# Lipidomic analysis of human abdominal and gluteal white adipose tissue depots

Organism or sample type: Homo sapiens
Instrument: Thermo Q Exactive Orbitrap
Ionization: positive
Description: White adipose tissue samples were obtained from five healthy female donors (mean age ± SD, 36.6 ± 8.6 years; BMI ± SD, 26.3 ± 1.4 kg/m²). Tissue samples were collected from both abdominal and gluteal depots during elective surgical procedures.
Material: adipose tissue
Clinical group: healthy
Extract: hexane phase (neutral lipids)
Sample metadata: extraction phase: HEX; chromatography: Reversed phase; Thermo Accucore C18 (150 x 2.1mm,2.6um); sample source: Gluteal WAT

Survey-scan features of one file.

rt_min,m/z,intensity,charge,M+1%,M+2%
33.13,338.9119,5.5e4,-,-,-
33.13,518.7527,4.0e4,-,-,-
33.13,608.0539,3.9e4,-,-,-
33.17,300.0250,6.3e4,-,-,-
33.17,251.1650,3.7e4,-,-,-
33.17,400.9300,3.4e4,-,-,-
33.17,341.8623,3.0e4,-,-,-
33.17,358.8828,3.0e4,-,-,-
33.17,628.4818,2.8e4,-,-,-
33.22,307.9548,5.7e4,-,-,-
33.22,744.0694,5.4e4,-,-,-
33.22,381.8994,4.4e4,-,-,-
33.22,376.8213,4.3e4,-,-,-
33.22,793.6768,3.8e4,-,-,-
33.22,310.8530,3.8e4,-,-,-
33.22,417.8481,3.7e4,-,-,-
33.22,315.9089,3.5e4,-,-,-
33.22,780.6362,3.5e4,-,-,-
33.22,690.7711,3.4e4,-,-,-
33.22,285.1706,3.1e4,-,-,-
33.26,334.9157,1.2e5,-,-,-
33.26,430.7941,1.1e5,-,-,-
33.26,313.9112,4.4e4,-,-,-
33.26,280.9940,4.3e4,-,-,-
33.26,279.0331,3.9e4,-,-,-
33.26,740.6050,3.6e4,-,-,-
33.31,403.8329,6.0e4,-,-,-
33.31,752.6753,5.6e4,-,-,-
33.31,326.9860,5.5e4,-,-,-
33.31,357.9559,4.2e4,-,-,-
33.31,266.9281,3.7e4,-,-,-
33.36,601.2178,5.6e4,-,-,-
33.36,532.8625,4.7e4,-,-,-
33.40,464.8745,7.9e4,-,-,-
33.40,292.9429,5.3e4,-,-,-
33.40,284.9388,3.9e4,-,-,-
33.40,376.8719,3.7e4,-,-,-
33.40,436.8799,3.0e4,-,-,-
33.40,269.1388,2.8e4,-,-,-
33.45,486.8086,3.9e4,-,-,-
33.45,459.8479,3.5e4,-,-,-
33.45,316.9293,3.0e4,-,-,-
33.45,600.7885,3.0e4,-,-,-
33.49,347.8995,4.0e4,-,-,-
33.49,292.9865,3.8e4,-,-,-
33.49,325.9175,3.5e4,-,-,-
33.49,741.6453,3.3e4,-,-,-
33.54,456.9443,4.6e4,-,-,-
33.54,546.8660,4.1e4,-,-,-
33.54,410.9514,3.6e4,-,-,-
33.54,436.9295,3.5e4,-,-,-
33.54,295.1911,3.3e4,-,-,-
33.54,302.1971,3.1e4,-,-,-
33.54,284.2228,3.0e4,-,-,-
33.54,503.3788,2.9e4,-,-,-
33.54,385.2960,2.7e4,-,-,-
33.59,637.9061,3.6e4,-,-,-
33.63,614.5041,4.0e4,-,-,-
33.63,370.9157,3.6e4,-,-,-
33.68,274.9757,5.0e4,-,-,-
33.68,445.9609,3.8e4,-,-,-
33.68,684.7541,3.3e4,-,-,-
33.72,616.7669,3.6e4,-,-,-
33.72,335.0333,3.5e4,-,-,-
33.72,316.1551,3.0e4,-,-,-
33.72,726.5895,3.0e4,-,-,-
33.77,389.9465,6.1e4,-,-,-
33.77,601.0500,3.8e4,-,-,-
33.77,527.8349,3.4e4,-,-,-
33.77,253.1441,3.4e4,-,-,-
33.81,348.9332,5.2e4,-,-,-
33.81,542.8234,4.5e4,-,-,-
33.81,279.1964,3.7e4,-,-,-
33.81,313.9615,3.1e4,-,-,-
33.86,659.7516,3.5e4,-,-,-
33.86,372.3113,3.2e4,-,-,-
33.86,600.4501,3.1e4,-,-,-
33.86,339.2537,3.1e4,-,-,-
33.86,356.2788,2.8e4,-,-,-
33.86,416.3182,2.7e4,-,-,-
33.86,358.2956,2.7e4,-,-,-
33.90,644.9094,6.4e4,-,-,-
33.90,251.1648,3.4e4,-,-,-
33.90,285.1704,2.9e4,-,-,-
33.95,496.8241,3.7e4,-,-,-
33.95,696.4404,3.3e4,-,-,-
33.99,678.7979,3.9e4,-,-,-
33.99,297.1703,3.5e4,-,-,-
34.03,331.0030,3.2e4,-,-,-
34.08,618.3506,3.5e4,-,-,-
34.08,548.3473,3.2e4,-,-,-
34.08,323.1856,3.0e4,-,-,-
34.12,396.3678,3.4e4,-,-,-
34.12,697.5824,3.2e4,-,-,-
34.12,385.2956,2.8e4,-,-,-
34.17,740.6047,3.9e4,-,-,-
34.21,780.6359,3.3e4,-,-,-
34.21,528.3919,2.9e4,-,-,-
34.26,867.7853,3.5e4,-,-,-
34.26,374.2545,3.2e4,-,-,-
